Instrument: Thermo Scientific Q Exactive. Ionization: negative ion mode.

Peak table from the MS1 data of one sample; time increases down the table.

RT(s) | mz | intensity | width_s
743 | 232.076 | 2.5e5 | 18
743 | 371.389 | 2.5e5 | 10
743 | 219.009 | 2.4e5 | 18
743 | 223.157 | 2.0e5 | 12
743 | 182.066 | 1.3e5 | 15
743 | 138.056 | 1.3e5 | 11
743 | 379.383 | 1.1e5 | 12
743 | 397.156 | 9.8e4 | 7
743 | 116.112 | 9.3e4 | 12
743 | 303.158 | 8.7e4 | 8
743 | 143.035 | 8.7e4 | 19
743 | 274.087 | 4.3e4 | 6
744 | 153.059 | 4.5e5 | 21
744 | 86.051 | 2.5e5 | 19
744 | 278.118 | 2.2e5 | 12
744 | 261.092 | 2.1e5 | 22
744 | 413.116 | 2.1e5 | 22
744 | 275.108 | 2.0e5 | 15
744 | 222.944 | 2.0e5 | 22
744 | 165.059 | 2.0e5 | 15
744 | 228.082 | 1.8e5 | 21
744 | 130.041 | 1.6e5 | 19
744 | 453.162 | 1.6e5 | 21
744 | 159.077 | 1.6e5 | 18
744 | 247.948 | 1.5e5 | 11
744 | 106.041 | 1.4e5 | 8
744 | 222.059 | 1.3e5 | 17
744 | 343.074 | 1.3e5 | 6
744 | 307.113 | 1.2e5 | 14
744 | 199.055 | 1.2e5 | 11
744 | 121.041 | 1.1e5 | 8
744 | 373.125 | 8.3e4 | 18
744 | 326.097 | 7.5e4 | 21
744 | 107.053 | 4.9e4 | 22
744 | 101.043 | 4.6e4 | 14
746 | 117.033 | 4.6e5 | 17
746 | 369.153 | 4.0e5 | 18
746 | 104.062 | 3.8e5 | 19
746 | 186.077 | 3.6e5 | 21
746 | 151.059 | 2.1e5 | 21
746 | 430.177 | 1.8e5 | 12
746 | 152.055 | 1.8e5 | 19
746 | 138.067 | 1.1e5 | 15
746 | 316.116 | 9.7e4 | 10
746 | 93.034 | 9.2e4 | 106
746 | 212.835 | 8.1e4 | 6
746 | 89.011 | 4.6e4 | 15
746 | 547.847 | 4.2e4 | 18
747 | 120.987 | 4.7e4 | 24
749 | 381.149 | 3.2e5 | 28
749 | 564.233 | 2.2e5 | 17
749 | 134.047 | 1.7e5 | 153
749 | 174.037 | 1.1e5 | 36
749 | 181.054 | 9.7e4 | 25
749 | 100.004 | 8.3e4 | 19
749 | 248.105 | 6.1e4 | 12
750 | 72.993 | 4.0e5 | 14
750 | 92.006 | 3.0e5 | 11
750 | 183.060 | 3.0e5 | 31
750 | 152.046 | 2.6e5 | 18
750 | 564.224 | 1.9e5 | 22
750 | 317.117 | 1.8e5 | 18
750 | 402.161 | 8.6e4 | 24
750 | 116.034 | 8.5e4 | 12
750 | 305.023 | 8.3e4 | 38
750 | 159.085 | 8.2e4 | 84
750 | 166.026 | 7.2e4 | 14
750 | 395.105 | 6.9e4 | 18
750 | 217.029 | 6.7e4 | 24
750 | 563.229 | 6.1e4 | 25
750 | 175.984 | 5.5e4 | 7
750 | 107.045 | 5.4e4 | 8
750 | 224.055 | 4.9e4 | 12
751 | 212.068 | 3.8e5 | 27
751 | 121.032 | 2.1e5 | 31
751 | 137.027 | 9.5e4 | 23
751 | 149.024 | 8.8e4 | 81
751 | 117.056 | 7.2e4 | 146
751 | 376.142 | 5.5e4 | 14
751 | 267.000 | 5.3e4 | 23
751 | 345.160 | 5.0e4 | 8
751 | 219.945 | 4.2e4 | 13
753 | 243.082 | 1.9e5 | 27
753 | 378.911 | 1.1e5 | 18
753 | 134.036 | 1.1e5 | 44
753 | 108.029 | 9.7e4 | 26
753 | 248.198 | 9.4e4 | 7
753 | 134.865 | 8.9e4 | 26
753 | 226.083 | 8.3e4 | 24
753 | 232.013 | 7.2e4 | 28
753 | 400.155 | 5.5e4 | 25
753 | 116.035 | 5.5e4 | 6
753 | 273.103 | 5.2e4 | 13
753 | 172.098 | 4.7e4 | 11
754 | 165.019 | 3.8e5 | 10
754 | 87.045 | 1.7e5 | 96
754 | 322.144 | 1.3e5 | 8
754 | 262.123 | 1.3e5 | 11
754 | 134.866 | 6.9e4 | 20
754 | 136.863 | 4.8e4 | 8
754 | 158.126 | 4.6e4 | 38
754 | 246.065 | 4.2e4 | 16
754 | 105.046 | 4.2e4 | 7
756 | 244.113 | 4.1e5 | 31
756 | 197.040 | 1.9e5 | 20
756 | 393.141 | 1.7e5 | 35
756 | 132.868 | 1.4e5 | 33
756 | 165.050 | 6.9e4 | 38
756 | 331.097 | 6.6e4 | 11
756 | 144.066 | 5.0e4 | 125
756 | 262.069 | 4.9e4 | 30
756 | 158.033 | 4.8e4 | 21
756 | 349.082 | 4.5e4 | 23
756 | 128.004 | 4.3e4 | 23
757 | 289.050 | 1.2e5 | 11
757 | 298.099 | 1.0e5 | 10
757 | 168.041 | 9.6e4 | 23
757 | 130.134 | 5.9e4 | 52
757 | 229.009 | 5.7e4 | 141
757 | 183.102 | 4.7e4 | 118
758 | 392.140 | 8.5e4 | 9
758 | 86.025 | 8.2e4 | 82
758 | 377.130 | 7.6e4 | 10
758 | 207.058 | 7.2e4 | 16
758 | 196.073 | 7.0e4 | 113
758 | 475.133 | 6.9e4 | 9
758 | 325.118 | 4.2e4 | 9
760 | 116.972 | 1.7e5 | 47
760 | 312.988 | 9.4e4 | 39
760 | 236.045 | 7.7e4 | 20
760 | 346.116 | 7.1e4 | 11
760 | 147.039 | 5.6e4 | 62
760 | 152.035 | 4.8e4 | 138
761 | 245.043 | 1.4e5 | 9
761 | 285.001 | 1.3e5 | 19
761 | 140.964 | 7.3e4 | 21
761 | 225.071 | 4.2e4 | 39
763 | 135.045 | 2.1e5 | 218
763 | 74.015 | 7.4e4 | 26
763 | 183.004 | 4.8e4 | 101
764 | 135.971 | 1.8e5 | 89
764 | 102.056 | 5.4e4 | 25
764 | 192.958 | 4.9e4 | 47
764 | 326.049 | 4.2e4 | 19
766 | 261.067 | 3.3e5 | 22
766 | 186.103 | 2.6e5 | 62
766 | 234.048 | 1.9e5 | 19
766 | 219.037 | 1.1e5 | 24
766 | 118.969 | 6.1e4 | 29
766 | 233.053 | 5.1e4 | 23
770 | 246.056 | 9.9e4 | 38
771 | 119.947 | 8.0e4 | 41
771 | 157.024 | 4.4e4 | 36
773 | 366.150 | 2.1e5 | 7
773 | 112.985 | 1.1e5 | 136
777 | 181.009 | 1.6e5 | 35
779 | 141.070 | 9.5e4 | 64
780 | 101.981 | 4.9e4 | 31
785 | 359.125 | 3.0e5 | 12
785 | 197.054 | 1.5e5 | 9
785 | 97.041 | 9.9e4 | 9
785 | 200.029 | 9.5e4 | 7
785 | 301.135 | 7.9e4 | 9
785 | 116.035 | 5.5e4 | 25
785 | 381.107 | 4.9e4 | 10
789 | 145.014 | 2.3e5 | 13
789 | 159.066 | 4.2e4 | 81
791 | 173.957 | 5.5e4 | 38
792 | 357.109 | 1.5e5 | 9
792 | 90.971 | 1.0e5 | 35
792 | 286.974 | 4.2e4 | 29
794 | 154.947 | 2.7e5 | 69
794 | 115.004 | 1.4e5 | 7
794 | 204.970 | 1.3e5 | 34
794 | 313.931 | 1.2e5 | 59
794 | 381.009 | 8.0e4 | 16
794 | 338.998 | 5.8e4 | 18
794 | 365.032 | 4.7e4 | 18
794 | 78.919 | 4.6e4 | 47
794 | 322.967 | 4.4e4 | 26
795 | 99.006 | 3.5e5 | 81
795 | 132.982 | 2.3e5 | 76
795 | 223.020 | 1.8e5 | 52
795 | 299.006 | 1.7e5 | 25
795 | 256.995 | 1.6e5 | 24
795 | 143.991 | 1.6e5 | 38
795 | 246.981 | 1.3e5 | 35
795 | 140.963 | 1.0e5 | 33
795 | 143.021 | 6.6e4 | 91
795 | 236.992 | 4.9e4 | 32
795 | 80.917 | 4.1e4 | 61
796 | 283.028 | 1.1e5 | 22
798 | 127.001 | 4.6e4 | 86
799 | 203.023 | 2.1e5 | 76
799 | 202.026 | 2.0e5 | 76
801 | 358.043 | 7.1e4 | 27
801 | 342.065 | 5.0e4 | 26
801 | 122.025 | 4.4e4 | 42
802 | 145.050 | 2.7e5 | 23
802 | 222.036 | 1.1e5 | 27
